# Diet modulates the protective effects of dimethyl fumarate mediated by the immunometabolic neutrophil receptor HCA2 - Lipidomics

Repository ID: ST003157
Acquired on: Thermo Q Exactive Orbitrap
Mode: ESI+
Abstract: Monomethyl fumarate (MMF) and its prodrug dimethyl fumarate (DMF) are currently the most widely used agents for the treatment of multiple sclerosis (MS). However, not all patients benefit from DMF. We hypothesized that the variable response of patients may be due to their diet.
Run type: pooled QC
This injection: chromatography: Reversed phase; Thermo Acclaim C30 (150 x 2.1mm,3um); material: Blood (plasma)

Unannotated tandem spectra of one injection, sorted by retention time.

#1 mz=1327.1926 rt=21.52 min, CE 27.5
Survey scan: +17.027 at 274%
strong (>30%): 91.950 369.352
medium (5-30%): 161.134 243.214 279.735 1068.377

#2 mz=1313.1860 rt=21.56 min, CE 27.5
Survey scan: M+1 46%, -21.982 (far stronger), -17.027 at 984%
strong (>30%): 369.353
medium (5-30%): 91.949 232.761 350.162 584.888 1222.109

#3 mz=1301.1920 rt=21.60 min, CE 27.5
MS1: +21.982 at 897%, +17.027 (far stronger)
strong (>30%): 91.953 135.118 147.118 268.766 369.351 370.356 765.366 856.687 931.107 953.644

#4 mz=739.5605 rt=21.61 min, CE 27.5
strong (>30%): 90.977 91.951 354.280 523.336 651.569 698.587
medium (5-30%): 62.080 76.027 104.971 157.166 572.774

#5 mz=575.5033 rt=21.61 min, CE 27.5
strong (>30%): 57.070 67.055 69.070 81.070 83.086 85.101 88.120 91.952 95.086 109.102 123.117 575.501
medium (5-30%): 208.223

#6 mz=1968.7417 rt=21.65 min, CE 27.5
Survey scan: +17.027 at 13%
strong (>30%): 303.230 671.576
medium (5-30%): 672.579 697.591
weak (<5%): 304.234 329.245 369.352 370.358 698.600

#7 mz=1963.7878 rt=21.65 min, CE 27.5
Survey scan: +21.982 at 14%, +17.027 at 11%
strong (>30%): 369.353
medium (5-30%): 135.117 147.117 161.133 175.149 243.211 370.356
weak (<5%): 149.133 203.179 215.180 233.227 257.227 259.243 287.275

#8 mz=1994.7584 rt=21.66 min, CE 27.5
strong (>30%): 329.246 671.577 697.591
medium (5-30%): 303.230 369.353 672.578 698.595
weak (<5%): 304.232 330.248 370.355 410.044 441.039 786.044 1924.785

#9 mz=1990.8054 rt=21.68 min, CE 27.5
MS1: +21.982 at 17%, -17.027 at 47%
strong (>30%): 369.353
medium (5-30%): 147.117 161.133 175.149 243.212 257.227 259.244 370.358
weak (<5%): 149.133 233.230 273.261 379.032 553.228 555.389

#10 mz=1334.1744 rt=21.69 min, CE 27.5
strong (>30%): 303.231 329.246 671.577 685.592 697.591
medium (5-30%): 170.840 230.808 369.354 383.366

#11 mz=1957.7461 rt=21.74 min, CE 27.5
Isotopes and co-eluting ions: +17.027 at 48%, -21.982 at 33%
strong (>30%): 303.231 329.248 671.579 672.586 697.595
medium (5-30%): 248.856 267.692 333.955 369.352 371.102 953.091

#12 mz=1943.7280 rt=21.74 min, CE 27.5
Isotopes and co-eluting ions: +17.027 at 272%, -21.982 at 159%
strong (>30%): 369.355 370.354 458.065 671.579 672.588 697.595 969.205 1037.474 1139.732 1267.026
medium (5-30%): 299.058 397.385 407.450 420.620
